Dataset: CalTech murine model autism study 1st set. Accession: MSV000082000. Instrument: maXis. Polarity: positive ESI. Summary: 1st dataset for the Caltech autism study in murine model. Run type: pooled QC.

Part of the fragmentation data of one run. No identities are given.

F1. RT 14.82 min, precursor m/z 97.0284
BIG PEAKS (over 40%): 86.0072 87.0049. MID-SIZE PEAKS (10 to 40%): 86.0258 88.9544 95.0116. SMALL PEAKS (up to 10%): 95.0574.

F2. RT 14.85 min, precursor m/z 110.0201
BIG PEAKS (over 40%): 87.0043 96.0094. MID-SIZE PEAKS (10 to 40%): 99.0127 105.0145. SMALL PEAKS (up to 10%): 77.9982 86.0059 90.9471 95.0115 97.0109 98.0146 99.9467 106.0160 108.0190 110.0203.

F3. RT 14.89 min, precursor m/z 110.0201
BIG PEAKS (over 40%): 87.0043 96.0093. MID-SIZE PEAKS (10 to 40%): 99.0134 105.0148. SMALL PEAKS (up to 10%): 77.9986 86.0070 88.0042 95.0126 97.0094 98.0156 99.9470 106.0147 108.0185.

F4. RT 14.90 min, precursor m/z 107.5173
BIG PEAKS (over 40%): 95.0114. MID-SIZE PEAKS (10 to 40%): 86.0064 87.0041 106.0153. SMALL PEAKS (up to 10%): 85.9480 95.0928.

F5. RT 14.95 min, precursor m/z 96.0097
BIG PEAKS (over 40%): 87.0046 96.0094. MID-SIZE PEAKS (10 to 40%): 86.0075 90.9476. SMALL PEAKS (up to 10%): 78.0003 85.0071 87.0716 88.9523 90.9689 94.0644.

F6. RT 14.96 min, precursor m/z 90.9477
BIG PEAKS (over 40%): 87.0044 90.9488. MID-SIZE PEAKS (10 to 40%): 88.0242. SMALL PEAKS (up to 10%): 78.0007 88.0082 88.9506.

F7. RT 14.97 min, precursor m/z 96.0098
BIG PEAKS (over 40%): 86.0065 87.0046 96.0096. MID-SIZE PEAKS (10 to 40%): 90.9481. SMALL PEAKS (up to 10%): 77.9989 85.0049 88.9509 94.0124 94.0658.

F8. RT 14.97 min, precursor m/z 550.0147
BIG PEAKS (over 40%): 526.9933 538.5004. MID-SIZE PEAKS (10 to 40%): 115.9604 133.9711 527.4951 539.0002. SMALL PEAKS (up to 10%): 184.9551 321.9294 453.9667 512.8162 519.0040 526.0029 526.5066 537.5074 539.5149 540.0028 540.5049 545.9550.

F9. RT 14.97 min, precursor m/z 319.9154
BIG PEAKS (over 40%): 295.8920. MID-SIZE PEAKS (10 to 40%): 180.8843 190.8736 198.8990 214.8910 215.8958 216.8534 222.9004 240.9084 253.8941 254.8357 255.8945 267.8947 277.8596 294.8994 295.0616 296.8946 297.8987.

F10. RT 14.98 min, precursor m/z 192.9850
BIG PEAKS (over 40%): 150.9681 153.9787 171.9899. MID-SIZE PEAKS (10 to 40%): 88.9534 90.9482 109.9873 130.9635 131.9753 132.9575 148.9825 149.9617 152.9777 155.9748 164.9807 165.0833 167.9698 168.9776 172.9852.

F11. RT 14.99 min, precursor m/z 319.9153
BIG PEAKS (over 40%): 267.8968 295.8917 296.8958. MID-SIZE PEAKS (10 to 40%): 132.9586 180.8894 198.8949 208.8848 231.8943 240.9100 249.8826 253.8792 254.8428 272.8612 274.8528 278.8881 281.8918 294.8924 296.8617.

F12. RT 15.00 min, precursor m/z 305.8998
BIG PEAKS (over 40%): 253.8823 282.8840. MID-SIZE PEAKS (10 to 40%): 177.8657 180.8871 208.9114 215.9016 226.8878 235.8739 246.8536 254.8904 255.8777 264.8733 268.9017 276.9047 277.8998 281.8765 281.9115 283.9235.

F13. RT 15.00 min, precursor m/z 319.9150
BIG PEAKS (over 40%): 180.8859 195.8811 267.8963 272.8524 290.9066 295.8883 296.8954. MID-SIZE PEAKS (10 to 40%): 196.8986 198.8980 226.8909 240.9095 249.8844 254.8435 260.8769 268.9038 274.8549 278.8913 315.9025.

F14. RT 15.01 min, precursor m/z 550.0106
BIG PEAKS (over 40%): 526.9921 538.5012. MID-SIZE PEAKS (10 to 40%): 115.9608 133.9706 527.4938 539.0048. SMALL PEAKS (up to 10%): 151.9779 166.9418 453.9447 525.9976 526.4988 527.9998 537.5074 538.5574 539.5070 540.0004 540.4940 543.9669.

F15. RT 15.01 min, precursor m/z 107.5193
BIG PEAKS (over 40%): 87.0048 96.0100. MID-SIZE PEAKS (10 to 40%): 86.0078 90.9468 95.0117. SMALL PEAKS (up to 10%): 77.9987 90.9039 99.9482 100.9444 104.0172 105.0146.

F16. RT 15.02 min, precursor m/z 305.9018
BIG PEAKS (over 40%): 282.8867. MID-SIZE PEAKS (10 to 40%): 113.9657 189.8737 197.8909 226.8929 253.8854 254.8881 264.8733 270.9144 274.9157 276.9032 281.0629 281.8747 281.9145 283.8838. SMALL PEAKS (up to 10%): 235.8683 263.9513 286.0760.
